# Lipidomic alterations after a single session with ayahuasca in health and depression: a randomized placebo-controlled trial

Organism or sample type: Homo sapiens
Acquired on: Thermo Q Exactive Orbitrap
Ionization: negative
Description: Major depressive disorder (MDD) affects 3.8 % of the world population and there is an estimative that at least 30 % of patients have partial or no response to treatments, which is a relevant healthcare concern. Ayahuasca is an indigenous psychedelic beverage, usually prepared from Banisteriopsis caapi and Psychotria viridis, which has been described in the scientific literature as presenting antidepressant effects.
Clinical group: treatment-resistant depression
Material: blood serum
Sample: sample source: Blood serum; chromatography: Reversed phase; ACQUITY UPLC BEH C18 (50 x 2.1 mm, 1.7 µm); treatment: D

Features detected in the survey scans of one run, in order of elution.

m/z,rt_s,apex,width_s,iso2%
208.945,5,2.1e5,18,-
323.021,6,8.6e4,12,-
185.045,6,8.4e4,8,-
216.009,6,7.9e4,20,-
300.953,6,7.5e4,12,-
532.889,7,7.9e4,7,-
426.054,8,7.8e4,9,-
279.918,8,9.6e4,6,-
268.946,8,8.1e4,8,-
155.108,8,8.0e4,15,-
325.311,9,8.5e4,4,-
346.923,10,1.1e5,15,-
261.062,10,9.4e4,10,-
510.848,10,9.2e4,7,-
339.327,10,9.1e4,6,-
465.431,11,8.1e4,3,-
426.880,11,4.0e5,7,-
252.915,11,3.7e5,6,-
340.930,11,2.0e5,6,-
189.041,11,1.8e5,15,-
174.937,11,1.4e5,8,-
504.857,11,1.2e5,4,-
262.953,11,1.2e5,7,-
213.077,11,1.1e5,14,-
350.899,11,1.1e5,10,-
208.856,11,1.0e5,7,-
205.035,11,9.7e4,9,-
234.914,11,9.7e4,14,-
591.142,11,9.0e4,8,-
500.151,11,8.7e4,8,-
223.028,11,8.7e4,4,-
138.971,11,7.4e4,9,-
485.134,12,2.4e5,9,-
418.908,12,1.4e5,4,-
252.924,12,1.4e5,13,-
272.922,12,8.4e4,8,-
191.020,13,2.6e5,7,-
216.909,13,1.7e5,7,-
175.954,13,8.5e4,18,-
227.093,13,8.4e4,14,-
334.863,14,9.6e4,12,-
182.997,14,8.9e4,14,-
208.854,14,8.2e4,16,-
255.124,14,7.3e4,12,-
195.906,14,7.3e4,4,-
212.835,14,1.3e5,10,-
221.801,14,1.1e5,17,-
116.935,14,9.0e4,17,-
311.296,14,8.9e4,15,-
288.916,15,4.3e5,4,-
125.900,15,2.7e5,4,-
214.833,15,1.3e5,19,-
412.841,15,1.2e5,9,-
142.012,15,9.4e4,4,-
225.796,15,9.4e4,18,-
632.772,16,1.0e5,12,-
312.731,17,8.3e4,7,-
259.155,17,7.7e4,10,-
573.805,17,8.6e4,27,-
410.817,17,8.6e4,26,-
522.841,18,2.9e5,18,-
125.900,18,2.1e5,9,-
301.166,18,1.0e5,8,-
504.858,18,9.6e4,5,-
312.907,18,8.6e4,28,-
414.822,18,7.7e4,4,-
315.181,18,7.4e4,7,-
147.947,19,8.2e4,25,-
388.879,19,8.1e4,16,-
504.831,20,1.1e5,18,-
303.145,20,9.7e4,22,-
628.747,22,2.8e5,23,-
127.897,22,1.2e5,28,-
523.840,22,1.2e5,6,-
199.053,22,8.1e4,34,-
574.803,22,7.7e4,28,-
237.958,22,7.4e4,20,-
520.844,22,4.5e5,18,-
426.853,22,2.9e5,20,-
329.959,22,1.4e5,23,-
598.821,22,1.4e5,18,-
241.057,23,9.6e4,20,-
358.952,24,2.5e5,22,-
349.875,24,1.8e5,17,-
552.766,24,1.1e5,21,-
350.873,24,8.7e4,18,-
172.950,24,8.5e4,4,-
406.936,24,2.5e5,20,-
492.849,24,1.4e5,20,-
450.843,24,1.2e5,18,-
600.818,24,8.7e4,16,-
405.286,25,9.1e4,12,-
568.828,25,8.0e4,14,-
347.878,26,3.1e5,23,-
237.950,26,1.9e5,24,-
125.900,26,1.7e5,6,-
688.713,26,1.3e5,14,-
364.985,26,8.7e4,19,-
408.933,27,1.2e5,21,-
296.920,27,9.4e4,11,-
295.920,27,4.1e5,18,-
490.851,27,2.2e5,17,-
470.828,27,1.3e5,23,-
394.863,27,1.0e5,15,-
548.862,27,8.2e4,8,-
118.041,27,8.1e4,25,-
111.020,29,8.4e4,19,-
393.904,30,3.6e5,13,-
236.953,30,2.6e5,23,-
436.858,30,1.1e5,29,-
537.347,30,9.8e4,17,-
310.956,30,9.1e4,21,-
766.690,30,9.0e4,17,-
378.941,30,7.7e4,15,-
529.852,30,7.6e4,10,-
572.805,30,2.3e5,28,-
512.839,30,1.6e5,29,-
471.883,30,1.1e5,14,-
178.095,30,9.5e4,20,-
203.093,30,7.9e4,6,-
298.966,30,7.5e4,17,-
125.900,31,1.8e5,7,-
435.861,31,1.6e5,23,-
494.828,31,1.3e5,18,-
230.935,31,1.1e5,12,-
373.898,32,4.8e5,16,-
451.875,32,2.0e5,9,-
172.966,32,9.8e4,11,-
127.076,32,9.1e4,33,-
690.710,32,7.3e4,5,-
547.863,33,2.2e5,10,-
188.898,33,1.9e5,13,-
470.885,33,1.5e5,11,-
376.944,33,1.4e5,17,-
610.790,33,1.1e5,21,-
190.895,33,1.1e5,15,-
434.861,33,5.0e5,29,-
433.955,33,1.3e5,15,-
376.891,33,9.8e4,23,-
452.873,33,9.6e4,21,-
382.029,34,1.3e5,15,-
654.808,34,9.8e4,16,-
375.894,35,1.9e5,24,-
385.971,35,1.5e5,15,-
452.072,35,1.2e5,12,-
467.313,35,9.4e4,13,-
315.935,35,8.3e4,4,-
307.993,35,3.5e5,13,-
458.010,35,1.7e5,11,-
223.798,35,1.7e5,10,-
546.259,35,1.7e5,11,-
519.240,35,1.1e5,31,-
314.873,36,8.5e4,22,-
513.838,36,8.2e4,7,-
489.248,36,8.0e4,16,-
357.975,36,7.9e4,13,-
278.001,37,3.8e5,15,-
141.011,37,1.0e5,10,-
158.975,38,1.4e5,18,-
115.921,38,1.3e5,12,-
534.820,38,8.6e4,11,-
130.992,38,1.8e5,10,-
414.887,39,2.2e5,10,-
653.266,39,1.9e5,4,-
316.926,39,1.1e5,23,-
225.796,39,8.4e4,13,-
297.008,39,7.3e4,12,-
617.737,40,2.1e5,7,-
696.772,40,1.9e5,5,-
523.726,41,2.3e5,5,-
125.900,41,1.7e5,13,-
302.010,41,1.6e5,4,-
467.305,41,1.3e5,28,-
205.989,41,1.1e5,6,-
224.062,41,4.8e5,4,-
141.011,41,1.7e5,5,-
238.078,41,1.6e5,6,-
336.910,41,1.2e5,8,-
356.977,41,1.2e5,15,-
255.960,41,1.2e5,7,-
276.943,41,1.1e5,6,-
332.884,41,1.1e5,19,-
496.890,41,7.5e4,5,-
396.931,42,1.8e5,10,-
474.854,42,1.5e5,12,-
336.964,42,1.3e5,11,-
255.631,43,2.3e5,4,-
381.009,43,7.3e4,6,-
141.011,44,2.4e5,11,-
269.901,44,1.9e5,4,-
290.883,44,9.8e4,8,-
165.005,44,4.4e5,6,-
356.010,44,1.8e5,7,-
211.098,44,1.2e5,7,-
200.174,44,8.8e4,23,-
185.028,44,7.7e4,6,-
196.996,45,4.8e5,4,-
354.013,45,4.6e5,7,-
432.014,45,3.3e5,4,-
196.000,45,2.4e5,3,-
